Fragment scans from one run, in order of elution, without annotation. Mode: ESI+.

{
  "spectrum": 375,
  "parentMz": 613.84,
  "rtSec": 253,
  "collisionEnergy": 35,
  "msms": [[433.909,100]]
}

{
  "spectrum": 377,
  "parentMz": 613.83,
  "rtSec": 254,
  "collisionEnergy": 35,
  "msms": [[332.421,100]]
}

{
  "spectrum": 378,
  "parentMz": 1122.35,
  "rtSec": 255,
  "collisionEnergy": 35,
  "msms": [[878.427,100]]
}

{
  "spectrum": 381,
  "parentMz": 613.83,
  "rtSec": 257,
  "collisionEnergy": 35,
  "msms": [[469.827,100]]
}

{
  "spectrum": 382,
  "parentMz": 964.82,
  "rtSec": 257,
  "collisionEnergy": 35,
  "msms": [[399.825,46],[499.408,100]]
}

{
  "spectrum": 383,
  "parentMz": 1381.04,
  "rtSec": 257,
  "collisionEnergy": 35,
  "msms": [[581.854,100],[640.123,25],[888.172,23],[916.026,84]]
}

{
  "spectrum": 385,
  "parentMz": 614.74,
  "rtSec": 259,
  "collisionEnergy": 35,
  "msms": [[592.497,100]]
}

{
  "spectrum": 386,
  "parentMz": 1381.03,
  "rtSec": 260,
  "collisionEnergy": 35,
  "msms": [[505.123,100],[1319.038,69]]
}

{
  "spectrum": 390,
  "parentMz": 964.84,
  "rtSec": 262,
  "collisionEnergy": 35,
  "msms": [[465.116,45],[752.341,100]]
}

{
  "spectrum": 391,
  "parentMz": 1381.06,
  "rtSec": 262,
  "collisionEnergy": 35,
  "msms": [[846.614,100]]
}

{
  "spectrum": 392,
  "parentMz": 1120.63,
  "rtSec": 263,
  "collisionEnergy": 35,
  "msms": [[814.048,100]]
}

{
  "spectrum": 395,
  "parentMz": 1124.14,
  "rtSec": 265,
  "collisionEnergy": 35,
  "msms": [[326.173,100],[415.944,30]]
}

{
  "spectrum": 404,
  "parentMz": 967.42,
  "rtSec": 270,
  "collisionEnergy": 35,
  "msms": [[359.786,100]]
}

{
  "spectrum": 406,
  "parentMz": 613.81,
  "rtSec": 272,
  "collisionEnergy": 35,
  "msms": [[550.003,100]]
}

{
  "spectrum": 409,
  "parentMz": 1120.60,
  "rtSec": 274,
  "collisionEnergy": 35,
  "msms": [[422.292,100]]
}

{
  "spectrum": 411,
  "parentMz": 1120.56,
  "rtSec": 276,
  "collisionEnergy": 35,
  "msms": [[447.831,100],[499.689,26]]
}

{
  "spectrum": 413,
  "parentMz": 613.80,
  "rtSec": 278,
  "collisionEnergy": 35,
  "msms": [[207.353,9],[545.070,100]]
}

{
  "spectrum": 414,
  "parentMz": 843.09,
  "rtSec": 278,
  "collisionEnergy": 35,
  "msms": [[617.488,100]]
}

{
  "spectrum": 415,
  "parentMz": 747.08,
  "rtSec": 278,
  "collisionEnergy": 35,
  "msms": [[196.169,100],[276.928,69]]
}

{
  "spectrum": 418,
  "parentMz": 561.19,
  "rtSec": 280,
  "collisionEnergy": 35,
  "msms": [[399.289,100]]
}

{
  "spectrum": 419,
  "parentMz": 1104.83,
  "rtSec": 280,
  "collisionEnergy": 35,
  "msms": [[537.329,100]]
}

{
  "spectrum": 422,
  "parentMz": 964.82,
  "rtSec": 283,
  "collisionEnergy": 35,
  "msms": [[292.041,100]]
}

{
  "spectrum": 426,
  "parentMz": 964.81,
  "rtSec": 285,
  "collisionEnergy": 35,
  "msms": [[753.768,100]]
}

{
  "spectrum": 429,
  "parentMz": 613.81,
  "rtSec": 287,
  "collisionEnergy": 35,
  "msms": [[437.642,58],[582.474,100]]
}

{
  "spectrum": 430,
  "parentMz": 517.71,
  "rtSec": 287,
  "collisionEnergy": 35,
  "msms": [[452.458,100]]
}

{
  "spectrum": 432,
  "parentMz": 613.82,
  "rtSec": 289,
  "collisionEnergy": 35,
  "msms": [[290.718,42],[345.500,100]]
}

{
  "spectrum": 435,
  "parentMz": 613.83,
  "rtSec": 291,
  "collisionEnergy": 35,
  "msms": [[370.948,60],[398.868,100]]
}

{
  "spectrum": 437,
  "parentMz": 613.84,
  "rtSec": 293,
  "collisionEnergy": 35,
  "msms": [[250.014,100]]
}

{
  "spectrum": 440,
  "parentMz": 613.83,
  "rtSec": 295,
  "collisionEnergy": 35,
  "msms": [[340.506,85],[394.441,100]]
}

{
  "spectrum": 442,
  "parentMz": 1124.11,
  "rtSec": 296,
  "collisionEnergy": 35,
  "msms": [[854.374,75],[918.629,100]]
}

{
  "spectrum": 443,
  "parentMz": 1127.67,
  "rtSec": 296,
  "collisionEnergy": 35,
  "msms": [[638.865,87],[809.716,100]]
}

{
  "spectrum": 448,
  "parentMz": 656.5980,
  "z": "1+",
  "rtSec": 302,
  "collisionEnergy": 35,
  "msms": [[355.393,8],[383.375,85],[397.404,2],[411.432,73],[439.465,46],[467.525,100],[495.517,47],[523.601,35],[551.509,2]]
}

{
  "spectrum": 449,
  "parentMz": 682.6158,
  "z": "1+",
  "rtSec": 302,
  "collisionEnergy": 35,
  "msms": [[381.290,8],[383.420,100],[409.419,39],[411.435,18],[437.438,26],[439.427,11],[465.470,15],[493.462,46],[521.429,21],[549.516,12],[577.012,5],[577.693,36],[593.761,3],[611.781,4],[618.852,3],[622.375,3],[626.312,3],[635.900,3],[649.518,4],[665.418,14]]
}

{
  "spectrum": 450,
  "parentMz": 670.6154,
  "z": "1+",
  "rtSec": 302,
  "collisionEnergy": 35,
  "msms": [[379.862,32],[396.356,21],[397.259,30],[404.735,75],[411.424,14],[415.207,10],[439.495,8],[494.313,8],[500.663,22],[525.124,22],[537.105,39],[583.889,42],[625.205,12],[638.475,22],[647.307,84],[648.416,29],[653.812,38],[655.650,100],[657.303,31]]
}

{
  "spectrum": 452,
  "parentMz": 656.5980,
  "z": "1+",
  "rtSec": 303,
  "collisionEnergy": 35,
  "msms": [[383.141,30],[567.947,100],[613.329,48],[619.724,75],[636.115,58],[640.539,41]]
}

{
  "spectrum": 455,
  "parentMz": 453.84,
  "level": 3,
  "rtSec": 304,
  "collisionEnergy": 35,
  "msms": [[295.170,26],[363.875,100],[379.760,11],[397.423,16],[402.714,8],[408.797,18],[424.073,19],[426.293,21]]
}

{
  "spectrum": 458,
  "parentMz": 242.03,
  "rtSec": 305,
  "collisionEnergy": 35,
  "msms": [[157.012,4],[197.787,6],[200.774,100],[204.954,4],[214.041,34],[222.073,3],[224.234,16],[225.237,7]]
}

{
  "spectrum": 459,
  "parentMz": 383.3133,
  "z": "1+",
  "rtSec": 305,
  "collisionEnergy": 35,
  "msms": [[126.981,3],[137.014,12],[139.130,6],[141.042,7],[142.061,5],[155.172,28],[211.106,13],[221.241,9],[239.223,33],[252.117,3],[284.073,5],[302.987,9],[320.775,10],[341.930,100],[342.839,5],[348.945,26],[359.967,9],[365.006,27],[365.897,3],[372.812,6]]
}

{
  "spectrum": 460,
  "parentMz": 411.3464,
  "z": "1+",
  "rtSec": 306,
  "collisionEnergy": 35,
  "msms": [[150.975,22],[155.080,33],[183.170,32],[239.145,100],[295.113,22],[313.232,25],[322.809,10],[324.174,56],[324.855,4],[326.709,25],[329.814,11],[346.908,16],[365.131,31],[369.068,24],[370.015,69],[393.127,20],[393.784,7]]
}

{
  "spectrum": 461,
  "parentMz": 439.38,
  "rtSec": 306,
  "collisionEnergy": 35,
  "msms": [[211.119,17],[293.041,80],[296.856,29],[365.163,42],[382.963,84],[392.954,100],[398.397,65],[403.264,35],[411.451,27]]
}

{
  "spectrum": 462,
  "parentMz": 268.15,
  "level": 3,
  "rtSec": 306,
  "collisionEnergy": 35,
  "msms": [[212.047,100],[252.191,9]]
}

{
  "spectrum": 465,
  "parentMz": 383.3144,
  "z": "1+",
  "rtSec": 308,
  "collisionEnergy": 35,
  "msms": [[109.089,20],[211.074,44],[221.155,10],[230.232,14],[239.150,100],[251.039,7],[296.038,15],[309.182,10],[337.111,11],[337.936,15],[341.785,73],[343.147,6],[365.180,58]]
}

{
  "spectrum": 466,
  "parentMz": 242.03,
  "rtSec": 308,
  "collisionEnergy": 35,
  "msms": [[109.102,6],[141.136,6],[151.819,6],[182.948,5],[196.878,4],[199.140,5],[199.790,3],[200.918,100],[205.918,3],[214.078,16],[223.218,15],[225.112,35]]
}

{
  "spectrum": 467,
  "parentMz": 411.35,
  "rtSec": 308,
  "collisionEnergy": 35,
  "msms": [[137.103,13],[155.114,100],[169.027,7],[182.989,10],[211.269,76],[221.072,58],[239.123,48],[267.133,10],[310.271,16],[312.080,12],[324.228,18],[328.940,12],[339.116,28],[352.299,13],[369.688,35],[370.360,36],[372.248,70],[375.388,27],[376.109,24],[382.868,23]]
}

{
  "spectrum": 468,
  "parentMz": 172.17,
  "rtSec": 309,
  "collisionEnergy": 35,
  "msms": [[81.969,2],[87.112,3],[89.094,6],[125.992,20],[130.891,100],[142.879,4],[143.840,5],[151.020,10],[154.131,36]]
}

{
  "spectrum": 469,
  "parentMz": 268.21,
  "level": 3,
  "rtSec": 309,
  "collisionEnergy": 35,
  "msms": [[212.164,100],[252.179,7]]
}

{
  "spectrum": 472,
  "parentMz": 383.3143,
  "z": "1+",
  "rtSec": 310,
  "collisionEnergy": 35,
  "msms": [[138.902,32],[210.180,61],[213.166,43],[221.272,100],[239.274,71],[256.951,43],[322.894,43],[324.264,57],[365.104,36]]
}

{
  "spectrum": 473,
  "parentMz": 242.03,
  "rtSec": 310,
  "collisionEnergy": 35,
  "msms": [[200.896,100],[214.012,7],[225.118,13]]
}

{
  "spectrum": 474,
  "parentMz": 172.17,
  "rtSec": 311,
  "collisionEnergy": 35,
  "msms": [[102.010,8],[112.024,7],[124.946,5],[125.974,61],[130.869,100],[144.828,5],[153.814,35],[155.194,19]]
}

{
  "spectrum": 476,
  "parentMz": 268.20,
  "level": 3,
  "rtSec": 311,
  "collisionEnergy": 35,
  "msms": [[212.126,100],[252.160,7]]
}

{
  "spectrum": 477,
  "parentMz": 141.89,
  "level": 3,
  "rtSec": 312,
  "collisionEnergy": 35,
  "msms": [[97.895,100],[113.902,6]]
}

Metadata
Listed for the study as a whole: food metagenome, blank sample
Acquired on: LTQ-FT (Thermo Fisher Scientific)
Run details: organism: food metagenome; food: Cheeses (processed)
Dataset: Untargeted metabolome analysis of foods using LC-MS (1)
